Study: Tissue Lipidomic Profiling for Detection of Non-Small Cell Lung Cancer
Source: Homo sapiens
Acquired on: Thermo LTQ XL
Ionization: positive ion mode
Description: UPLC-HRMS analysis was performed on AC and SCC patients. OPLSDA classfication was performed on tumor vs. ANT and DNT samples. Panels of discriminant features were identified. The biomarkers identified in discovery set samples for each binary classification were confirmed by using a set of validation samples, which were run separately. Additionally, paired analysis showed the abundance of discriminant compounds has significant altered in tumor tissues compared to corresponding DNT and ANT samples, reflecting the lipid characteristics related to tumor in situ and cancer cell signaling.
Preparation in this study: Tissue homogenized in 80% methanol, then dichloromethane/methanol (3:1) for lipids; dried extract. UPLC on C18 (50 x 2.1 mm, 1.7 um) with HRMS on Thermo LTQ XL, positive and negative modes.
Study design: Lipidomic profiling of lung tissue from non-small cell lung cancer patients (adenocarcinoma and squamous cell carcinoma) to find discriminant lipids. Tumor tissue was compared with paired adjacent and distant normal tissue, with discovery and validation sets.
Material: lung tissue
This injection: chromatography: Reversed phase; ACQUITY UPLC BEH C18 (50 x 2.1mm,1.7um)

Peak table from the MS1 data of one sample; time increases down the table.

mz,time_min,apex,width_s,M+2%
729.4135,0.43,1.1e7,4,-
204.1231,0.46,3.9e8,20,1
160.1331,0.46,1.2e7,17,-
146.1174,0.46,8.8e6,19,-
402.1823,0.48,3.1e8,36,3
104.1075,0.48,2.8e8,15,-
162.1124,0.48,2.0e8,25,-
424.1640,0.48,7.1e7,12,3
140.0681,0.48,6.5e7,7,-
358.2009,0.48,4.4e7,14,4
162.1487,0.48,3.0e7,14,-
159.0276,0.48,2.4e7,10,-
185.9596,0.48,1.8e7,10,-
218.1386,0.48,1.3e7,16,-
132.0767,0.48,1.0e7,15,-
184.0943,0.48,9.8e6,10,-
247.2014,0.48,9.4e6,5,-
232.1541,0.48,8.1e6,17,-
440.1379,0.52,5.9e7,14,7
123.0554,0.52,3.3e7,5,-
257.1469,0.52,2.8e7,10,-
135.0028,0.52,2.3e7,10,-
176.0657,0.52,1.7e7,10,-
175.0015,0.52,1.6e7,10,-
210.0499,0.52,1.2e7,10,-
226.1047,0.52,9.1e6,12,-
207.0141,0.52,8.8e6,10,-
112.8960,0.52,8.3e6,10,-
201.9335,0.52,8.1e6,10,-
148.1119,0.52,8.0e6,13,-
132.1019,0.55,7.9e7,12,-
156.0420,0.55,7.1e7,9,7
137.0457,0.55,6.3e7,12,-
166.0862,0.55,2.9e7,15,-
235.1802,0.55,1.1e7,14,-
118.0864,0.59,7.6e7,14,25
123.0554,0.59,3.8e7,14,-
116.0708,0.59,3.2e7,17,-
137.0709,0.59,2.0e7,17,-
126.0220,0.59,1.4e7,16,-
148.0603,0.59,1.1e7,21,76
409.1619,0.59,1.0e7,9,-
130.0499,0.59,8.7e6,19,-
147.0763,0.59,8.4e6,17,-
437.1931,0.62,5.1e7,12,4
425.1357,0.62,3.7e7,14,7
387.1799,0.62,2.0e7,14,-
390.9834,0.62,1.4e7,14,42
570.2459,0.62,8.7e6,9,-
554.2721,0.62,8.7e6,7,-
453.1672,0.66,2.6e8,14,6
340.2819,0.66,1.9e7,12,-
384.3081,0.66,1.5e7,14,-
147.1126,0.66,1.3e7,26,-
356.2557,0.66,1.2e7,12,-
246.2426,0.66,9.2e6,14,-
274.2741,0.67,5.1e8,12,1
415.2113,0.67,1.6e8,14,4
318.3000,0.67,1.4e8,12,3
432.2378,0.67,4.7e7,14,6
362.3260,0.67,3.6e7,12,3
304.2996,0.67,2.4e7,12,-
230.2476,0.67,2.3e7,12,-
344.2792,0.67,1.1e7,12,-
816.3857,0.67,9.9e6,10,22
156.0767,0.67,9.4e6,31,-
119.0854,0.67,9.0e6,14,-
400.2821,0.67,8.7e6,12,-
526.2913,0.69,1.2e7,18,-
361.3573,0.69,9.4e6,14,-
288.2893,0.69,8.1e6,10,-
370.2948,0.71,3.8e7,10,-
175.1188,0.71,3.2e7,35,-
345.2035,0.71,1.3e7,12,-
301.1774,0.71,1.1e7,10,-
307.2476,0.71,1.0e7,10,-
460.2687,0.71,9.6e6,12,-
263.2215,0.71,9.2e6,8,-
302.3051,0.74,9.3e7,12,2
184.0732,0.74,3.7e7,33,-
346.3312,0.74,3.2e7,10,3
272.2582,0.74,1.7e7,11,9
396.3107,0.74,1.4e7,12,-
254.2476,0.74,1.3e7,10,-
372.3105,0.78,5.3e7,13,-
296.2581,0.78,4.9e7,13,2
334.2139,0.78,3.2e7,11,7
280.2632,0.78,2.9e7,17,-
112.0872,0.78,2.5e7,11,-
336.2295,0.78,2.2e7,17,7
318.2401,0.78,2.1e7,13,-
188.1756,0.78,1.4e7,22,-
203.1501,0.78,1.1e7,34,-
810.5561,0.81,1.8e7,12,-
743.4333,0.81,1.6e7,8,14
468.3080,0.81,1.4e7,12,-
854.5825,0.81,1.2e7,12,12
787.4593,0.81,1.1e7,10,-
278.2475,0.81,1.0e7,14,28
422.3259,0.81,9.4e6,12,-
831.4853,0.81,9.1e6,10,-
722.5039,0.85,3.3e7,11,10
298.2737,0.85,2.8e7,18,-
766.5302,0.85,2.5e7,12,11
655.3808,0.85,1.9e7,10,10
320.2557,0.85,1.9e7,18,-
416.3367,0.85,1.8e7,12,-
699.4070,0.85,1.6e7,10,13
448.3416,0.85,1.3e7,12,-
634.4517,0.88,5.6e7,10,9
398.3262,0.88,4.9e7,16,-
678.4778,0.88,4.7e7,11,10
544.3393,0.88,4.5e7,11,-
502.2923,0.88,3.5e7,9,-
494.3236,0.88,3.4e7,11,-
291.2525,0.88,2.1e7,9,-
611.3548,0.88,2.0e7,9,-
442.3522,0.88,1.8e7,11,-
284.2944,0.88,1.7e7,18,-
329.2084,0.88,1.1e7,8,-
308.2792,0.88,9.5e6,9,-
300.2896,0.91,3.1e8,12,2
282.2790,0.91,2.4e8,12,2
520.3394,0.91,1.0e8,10,5
590.4256,0.91,6.0e7,10,7
546.3995,0.91,5.7e7,10,7
374.3624,0.91,2.0e7,12,-
567.3286,0.91,1.6e7,12,-
523.3027,0.91,1.5e7,10,-
284.3308,0.91,1.2e7,12,-
597.5559,0.91,1.0e7,9,-
330.3362,0.95,6.7e7,12,3
424.3416,0.95,4.4e7,16,-
298.3465,0.95,4.3e7,12,3
502.3732,0.95,3.9e7,12,7
458.3470,0.95,2.4e7,10,-
478.2923,0.95,1.3e7,12,-
414.3209,0.97,9.8e6,12,-
524.2982,0.97,8.2e6,12,-
546.3558,0.97,8.2e6,12,-
400.3421,0.99,2.8e8,10,4
356.3518,0.99,4.5e7,10,3
485.2876,0.99,2.8e7,12,6
339.2890,0.99,2.3e7,14,-
511.3026,0.99,2.1e7,9,5
467.2763,0.99,1.6e7,10,-
313.2733,0.99,1.2e7,18,-
523.2447,0.99,8.9e6,7,-
784.5704,0.99,8.6e6,7,20
342.3363,0.99,8.4e6,9,-
426.3574,1.01,1.4e8,11,4
493.2919,1.01,1.4e7,9,-
531.2736,1.01,1.0e7,7,-
502.3157,1.01,9.0e6,8,23
496.3396,1.07,1.5e9,10,5
518.3213,1.07,5.6e7,11,-
534.2952,1.07,4.1e7,9,9
991.6709,1.07,2.1e7,10,16
444.3680,1.07,1.9e7,13,6
522.3552,1.11,1.9e8,12,5
452.3730,1.11,8.5e6,22,-
454.2925,1.14,1.5e8,12,4
286.3100,1.14,1.2e7,15,-
352.3206,1.14,1.1e7,16,-
414.3575,1.14,8.7e6,13,-
480.3082,1.17,1.0e8,10,4
548.3708,1.17,8.1e6,12,-
480.3445,1.21,6.6e7,12,-
328.3207,1.24,1.0e7,18,-
402.3940,1.24,8.3e6,12,-
326.3779,1.26,1.1e8,12,3
482.3604,1.26,1.0e8,14,5
583.3238,1.26,3.3e7,14,7
601.3342,1.26,2.6e7,12,6
510.3552,1.26,2.3e7,14,4
559.5194,1.26,1.2e7,12,8
280.2635,1.28,1.3e8,14,2
438.2978,1.28,1.2e8,12,-
526.3137,1.28,4.2e7,12,5
358.3676,1.28,4.2e7,14,3
263.2368,1.28,1.7e7,14,-
341.3047,1.30,1.4e7,16,-
533.4310,1.30,1.1e7,12,8
508.3761,1.33,5.1e7,12,4
464.3133,1.33,4.4e7,13,-
513.3185,1.33,2.1e7,13,7
440.3143,1.33,1.5e7,13,5
468.3082,1.33,8.9e6,13,-
428.3737,1.37,2.1e8,13,4
408.2929,1.37,2.5e7,13,4
495.3078,1.37,1.4e7,13,6
454.3886,1.40,1.6e7,17,6
354.3363,1.40,9.0e6,12,-
256.2632,1.47,8.1e7,11,-
546.3524,1.50,1.2e7,13,-
121.1224,1.50,8.5e6,34,-
524.3712,1.54,9.5e8,13,5
1047.7339,1.54,6.6e7,7,22
452.3121,1.54,8.7e6,12,-
1005.6862,1.56,2.2e7,9,19
282.2791,1.63,6.5e8,16,2
482.3243,1.63,4.4e8,14,4
963.6397,1.63,3.4e7,12,14
344.2614,1.63,1.3e7,12,-
563.5505,1.66,7.1e7,16,8
265.2524,1.66,1.6e7,16,-
496.3567,1.66,1.1e7,10,-
508.3760,1.70,3.3e7,10,-
510.3918,1.80,6.1e7,12,5
466.3295,1.83,2.3e8,12,-
468.3456,1.93,3.6e7,16,5
456.4045,1.96,2.0e7,13,5
628.1945,2.05,1.3e7,9,37
558.4368,2.07,3.8e7,15,9
567.5822,2.13,1.1e7,8,8
284.2948,2.15,1.2e8,12,2
552.4022,2.20,3.3e7,13,7
593.5977,2.20,2.0e7,12,9
310.3104,2.22,1.8e8,16,2
619.6133,2.22,2.0e7,16,12
510.3553,2.32,1.7e7,12,5
336.3258,2.34,3.3e7,12,3
456.4409,2.40,1.4e7,13,6
490.4254,2.59,1.2e7,24,-
538.4233,2.65,8.4e6,14,-
431.1788,2.67,8.1e6,11,3
590.4543,2.81,8.7e6,14,9
702.2132,3.05,1.5e7,9,46
934.6398,3.09,3.0e7,8,21
312.3257,3.18,1.9e7,13,3
321.3149,3.18,1.1e7,13,3
649.6600,3.18,9.1e6,10,18
338.3415,3.20,6.5e8,13,3
675.6760,3.20,1.5e8,10,13
406.3290,3.20,2.0e7,83,-
580.4333,3.20,1.8e7,13,7
360.3232,3.20,1.3e7,9,-
790.5586,3.26,1.4e7,19,-
538.3864,3.34,1.2e7,11,6
484.4721,3.38,2.0e7,15,7
394.4406,3.47,1.1e7,13,5
488.3946,3.55,7.8e7,8,6
493.3496,3.55,1.9e7,9,4
327.2527,3.55,1.2e7,8,2
650.4752,3.59,4.9e7,12,9
592.4698,3.65,2.5e7,13,6
566.4542,3.67,1.8e7,13,6
676.4906,3.67,1.1e7,21,9
836.5432,3.71,2.8e7,13,-
385.2735,3.71,1.6e7,12,3
819.5164,3.71,8.6e6,13,-
384.3470,3.75,2.0e7,141,-
512.4673,3.83,2.0e7,12,6
670.4673,3.86,3.0e7,9,11
361.2733,3.90,1.9e7,12,3
311.2578,3.90,8.8e6,16,-
812.5430,3.92,2.5e7,14,-
776.2317,3.92,1.9e7,8,58
795.5162,3.92,9.4e6,15,-
429.3726,3.96,3.1e7,9,7
431.3518,4.02,9.3e6,10,5
752.5219,4.04,1.1e7,19,-
337.2736,4.06,1.3e8,13,3
788.5432,4.06,6.5e7,15,13
771.5164,4.06,3.1e7,15,12
828.5532,4.08,1.9e7,10,-
818.5899,4.08,9.0e6,16,16
719.5692,4.10,1.2e7,16,12
556.5296,4.12,8.4e6,12,7
608.4646,4.14,1.9e7,14,8
366.3728,4.14,1.3e7,11,4
340.3572,4.16,8.5e6,11,-
878.5685,4.20,9.3e6,11,20
335.2577,4.23,8.5e6,21,-
387.2892,4.27,9.4e6,14,-
804.5534,4.29,6.7e7,26,-
702.5062,4.35,1.7e7,31,-
717.5533,4.35,1.0e7,10,-
821.5316,4.37,2.8e7,14,14
838.5586,4.39,8.2e7,13,15
385.2734,4.39,4.8e7,12,2
778.5376,4.39,3.3e7,14,-
795.5163,4.41,8.4e6,17,-
512.5036,4.43,1.5e8,15,7
812.5430,4.45,1.9e7,24,-
870.5994,4.45,1.4e7,9,17
516.4258,4.47,2.2e8,8,6
854.5686,4.47,9.5e7,10,18
355.2839,4.47,2.0e7,8,2
521.3809,4.47,1.6e7,8,6
803.5198,4.47,9.0e6,16,-
327.2526,4.47,8.9e6,8,-
864.5893,4.51,1.2e7,9,19
675.5437,4.53,6.1e8,12,10
121.1225,4.53,1.5e7,182,-
697.5244,4.53,1.1e7,9,12
678.5065,4.56,3.5e8,10,10
786.5280,4.56,8.8e6,10,-
597.4871,4.56,8.1e6,12,-
814.5581,4.64,3.5e7,13,-
361.2731,4.64,2.9e7,13,3
701.5590,4.66,6.0e8,15,10
311.2576,4.66,1.8e7,17,-
797.5311,4.66,1.7e7,13,-
754.5374,4.70,2.6e8,14,12
728.5215,4.70,9.9e7,16,-
764.5417,4.70,2.8e7,17,12
788.5424,4.70,2.7e7,16,12
747.5158,4.70,2.0e7,19,11
313.2732,4.72,2.9e7,14,-
573.4871,4.72,1.2e7,16,11
762.5311,4.72,8.7e6,16,-
594.4851,4.74,3.6e7,15,8
599.5027,4.74,2.3e7,17,-
830.5685,4.76,2.1e8,16,-
704.5219,4.78,3.6e8,30,11
900.5585,4.78,1.8e7,14,18
339.2891,4.82,1.9e8,12,3
337.2733,4.82,1.9e8,13,3
790.5579,4.82,1.4e8,12,13
773.5315,4.82,8.3e7,12,15
840.5901,4.84,3.0e7,16,20
1153.7196,4.84,1.5e7,12,-
808.5121,4.89,1.6e7,8,15
121.1224,4.89,1.3e7,24,-
742.5371,4.89,1.0e7,25,-
698.4984,4.91,9.8e6,8,-
850.2498,4.91,9.6e6,11,54
856.5839,4.97,2.2e7,22,-
540.4983,4.99,2.0e7,12,10
122.0813,5.01,2.2e7,5,-
727.5733,5.01,9.4e6,18,-
677.5585,5.03,4.1e7,12,10
806.5693,5.06,1.4e9,13,16
730.5380,5.06,9.5e8,22,11
812.5425,5.06,5.2e7,10,-
623.5025,5.06,4.7e7,11,-
788.5175,5.06,2.7e7,10,-
817.4983,5.06,2.3e7,9,-
828.5492,5.06,1.2e7,8,-
757.5566,5.08,4.9e8,25,-
795.5141,5.08,1.0e8,11,14
122.0813,5.08,3.2e7,8,-
365.1050,5.08,2.9e7,12,-
716.5220,5.08,2.1e7,12,-
369.3511,5.08,2.0e7,16,-
649.5187,5.08,1.8e7,9,14
769.4989,5.08,1.5e7,10,-
755.5179,5.08,1.3e7,6,-
843.5138,5.08,1.3e7,8,-
712.4890,5.08,1.0e7,8,-
205.0681,5.08,9.4e6,11,-
816.5718,5.08,9.0e6,15,-
838.5586,5.10,3.0e7,10,-
387.2890,5.10,1.9e7,9,-
845.5289,5.10,1.7e7,9,18
821.5303,5.10,1.5e7,9,-
823.5454,5.10,1.1e7,10,-
184.0731,5.12,5.7e7,18,-
840.5720,5.12,3.0e7,7,-
738.5057,5.12,2.2e7,12,14
363.2888,5.12,1.1e7,12,-
802.5355,5.12,8.5e6,10,-
780.5535,5.14,1.2e9,12,-
756.5536,5.14,1.0e9,26,-
759.5620,5.14,2.4e7,25,-
689.5588,5.16,8.8e8,11,10
692.5216,5.18,1.3e8,10,11
523.4717,5.18,1.5e7,10,11
876.5583,5.18,1.4e7,16,-
721.5845,5.20,2.5e7,9,13
902.5735,5.23,1.9e7,21,14
784.5120,5.23,1.1e7,22,-
782.5694,5.29,1.5e9,14,13
121.1224,5.29,1.3e7,7,-
728.5798,5.30,1.0e7,13,-
715.5740,5.32,9.8e6,18,-
549.4872,5.34,2.1e7,22,-
768.5524,5.36,4.4e7,12,-
599.5027,5.36,3.1e7,22,-
754.5963,5.36,1.1e7,14,-
788.5430,5.38,2.3e7,19,-
121.1224,5.38,1.3e7,11,-
816.5892,5.40,8.7e6,19,-
771.5161,5.40,8.1e6,19,-
718.5371,5.44,6.5e7,21,10
766.5741,5.44,5.2e7,15,9
625.5183,5.44,3.3e7,19,11
764.5208,5.44,2.2e7,16,-
740.5583,5.44,1.7e7,15,-
714.5059,5.44,8.4e6,31,-
719.5691,5.49,7.1e7,14,-
814.5585,5.49,2.5e7,17,7
878.5735,5.51,1.1e7,26,18
765.5233,5.51,1.0e7,17,-
794.5675,5.53,1.4e7,18,15
738.5020,5.55,1.6e7,18,-
121.1224,5.55,1.2e7,17,-
822.5999,5.55,1.1e7,14,17
778.5348,5.55,9.4e6,14,-
